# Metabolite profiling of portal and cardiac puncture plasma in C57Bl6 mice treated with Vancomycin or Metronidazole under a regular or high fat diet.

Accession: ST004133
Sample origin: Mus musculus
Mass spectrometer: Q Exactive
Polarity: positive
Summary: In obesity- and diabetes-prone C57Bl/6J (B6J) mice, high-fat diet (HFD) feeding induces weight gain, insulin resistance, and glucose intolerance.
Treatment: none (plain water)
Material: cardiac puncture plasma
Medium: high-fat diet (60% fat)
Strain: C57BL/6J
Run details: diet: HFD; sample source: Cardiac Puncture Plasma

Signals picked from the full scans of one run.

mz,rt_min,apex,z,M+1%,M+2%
288.215,1.76,2.1e5,-,-,-
386.206,1.76,2.1e5,-,-,-
576.566,1.76,1.8e5,-,-,-
334.256,1.76,1.8e5,-,-,-
432.189,1.77,2.1e6,1,30,-
447.256,1.77,2.1e6,1,23,-
469.238,1.77,1.6e6,-,-,-
417.281,1.77,1.4e6,1,17,-
392.261,1.77,8.5e5,-,-,-
332.204,1.77,7.1e5,-,-,-
311.181,1.77,6.4e5,-,-,-
325.197,1.77,5.5e5,-,-,-
594.578,1.77,5.2e5,1,61,-
318.188,1.77,4.4e5,-,-,-
139.111,1.77,4.1e5,-,-,-
253.178,1.77,3.9e5,-,-,-
242.173,1.77,3.6e5,-,-,-
272.184,1.77,3.4e5,-,-,-
642.258,1.77,3.2e5,-,-,-
309.203,1.77,3.1e5,-,-,-
508.204,1.77,3.1e5,-,-,-
255.194,1.77,3.0e5,-,-,-
210.111,1.77,2.6e5,-,-,-
387.152,1.77,1.9e5,-,-,-
302.202,1.77,1.7e5,-,-,-
387.199,1.77,1.4e6,1,23,-
276.215,1.77,1.1e6,-,-,-
357.224,1.77,9.0e5,1,25,-
320.240,1.77,8.1e5,-,-,-
364.194,1.77,8.0e5,-,-,-
375.235,1.77,7.5e5,-,-,-
378.246,1.77,7.5e5,1,18,-
357.261,1.77,6.0e5,-,-,-
203.127,1.77,5.6e5,-,-,-
258.169,1.77,4.9e5,-,-,-
375.271,1.77,4.1e5,-,-,-
199.132,1.77,3.8e5,-,-,-
341.229,1.77,3.5e5,-,-,-
333.188,1.77,3.5e5,-,-,-
409.180,1.77,3.1e5,-,-,-
